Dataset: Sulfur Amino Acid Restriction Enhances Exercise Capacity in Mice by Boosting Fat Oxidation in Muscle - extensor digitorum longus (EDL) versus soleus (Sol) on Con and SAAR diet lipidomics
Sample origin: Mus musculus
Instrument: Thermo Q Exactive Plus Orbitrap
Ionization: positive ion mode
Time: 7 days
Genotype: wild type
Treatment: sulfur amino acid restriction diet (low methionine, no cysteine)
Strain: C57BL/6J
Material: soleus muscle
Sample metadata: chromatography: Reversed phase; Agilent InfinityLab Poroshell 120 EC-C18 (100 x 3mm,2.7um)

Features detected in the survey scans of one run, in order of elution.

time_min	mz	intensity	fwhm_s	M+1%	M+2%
10.73	842.155	3.8e5	11	42	-
10.76	298.310	1.1e6	11	24	-
10.76	982.625	8.6e5	11	58	-
10.76	418.331	3.5e5	11	-	-
10.78	339.325	9.8e5	56	-	-
10.78	307.299	3.4e5	28	-	-
10.80	341.304	2.8e6	10	23	-
10.80	359.315	2.5e6	8	20	-
10.80	674.287	1.9e6	33	25	-
10.80	346.310	1.2e6	10	23	-
10.80	398.326	4.6e5	11	-	-
10.80	800.494	4.6e5	11	60	-
10.80	511.491	3.9e5	31	-	-
10.80	655.198	3.4e5	8	-	-
10.83	363.252	2.0e6	22	22	-
10.83	561.418	1.4e6	10	38	-
10.83	684.562	1.3e6	10	34	-
10.83	780.517	7.4e5	12	49	-
10.83	493.461	6.4e5	31	-	-
10.83	547.403	5.8e5	10	-	-
10.83	575.434	5.6e5	7	-	-
10.83	996.604	3.8e5	14	53	-
10.83	615.344	3.8e5	7	-	-
10.83	588.582	3.6e5	8	-	-
10.85	573.418	1.7e6	10	37	-
10.85	570.381	8.9e5	10	31	-
10.85	255.210	8.3e5	18	-	-
10.85	395.315	4.5e5	11	-	-
10.85	796.546	3.5e5	15	-	-
10.87	385.234	2.9e6	8	21	-
10.87	812.540	1.5e6	12	51	-
10.87	532.366	1.2e6	8	26	-
10.87	751.631	1.1e6	10	50	-
10.87	866.590	1.1e6	15	55	-
10.87	349.271	1.0e6	8	-	-
10.87	818.590	9.5e5	11	54	-
10.87	519.371	9.4e5	8	-	-
10.87	483.365	7.9e5	8	-	-
10.87	714.279	7.9e5	10	-	-
10.87	417.297	7.7e5	8	-	-
10.87	556.366	7.7e5	8	-	-
10.87	698.285	7.5e5	10	-	-
10.87	774.564	6.1e5	21	59	-
10.87	455.351	6.0e5	67	-	-
10.87	721.584	5.7e5	8	-	-
10.87	371.294	5.7e5	137	-	-
10.87	456.347	5.5e5	10	-	-
10.87	495.344	5.2e5	11	-	-
10.87	478.410	5.1e5	10	-	-
10.87	420.308	4.4e5	6	-	-
10.87	393.276	4.1e5	7	-	-
10.87	407.293	4.1e5	7	-	-
10.87	589.480	4.0e5	12	-	-
10.87	524.467	3.8e5	21	-	-
10.87	563.397	3.7e5	8	-	-
10.87	802.498	3.7e5	8	-	-
10.90	704.634	3.1e6	11	21	-
10.90	397.307	2.2e6	8	25	-
10.90	421.292	1.9e6	8	22	-
10.90	395.291	1.5e6	10	22	-
10.90	416.336	1.3e6	11	-	-
10.90	399.323	1.3e6	10	26	-
10.90	413.265	1.2e6	10	26	-
10.90	423.213	1.2e6	10	25	-
10.90	365.266	1.0e6	8	-	-
10.90	834.585	9.6e5	11	57	-
10.90	360.323	9.1e5	10	-	-
10.90	483.271	9.0e5	11	-	-
10.90	734.097	8.9e5	12	34	-
10.90	739.574	8.4e5	8	46	-
10.90	468.228	8.4e5	10	29	-
10.90	365.302	8.2e5	11	-	-
10.90	483.380	7.5e5	8	-	-
10.90	545.454	7.5e5	11	32	-
10.90	531.438	6.7e5	10	-	-
10.90	385.307	6.4e5	11	-	-
10.90	604.454	6.0e5	7	-	-
10.90	582.472	5.9e5	11	-	-
10.90	293.208	5.9e5	10	-	-
10.90	490.210	5.9e5	6	-	-
10.90	479.349	5.7e5	10	-	-
10.90	515.443	5.5e5	11	-	-
10.90	321.239	5.5e5	10	-	-
10.90	363.156	5.4e5	14	-	-
10.90	335.255	4.8e5	7	-	-
10.90	411.287	4.7e5	11	-	-
10.90	707.605	4.5e5	10	-	-
10.90	477.333	4.4e5	8	-	-
10.90	856.567	4.4e5	12	-	-
10.90	377.302	4.2e5	11	-	-
10.90	453.335	4.2e5	15	-	-
10.90	449.339	4.2e5	8	-	-
10.90	990.374	4.1e5	11	-	-
10.90	413.302	4.1e5	14	-	-
10.90	266.172	4.0e5	10	-	-
10.90	387.325	4.0e5	33	-	-
10.90	888.572	3.9e5	8	-	-
10.90	441.334	3.9e5	12	-	-
10.90	510.451	3.9e5	11	-	-
10.90	503.406	3.8e5	12	-	-
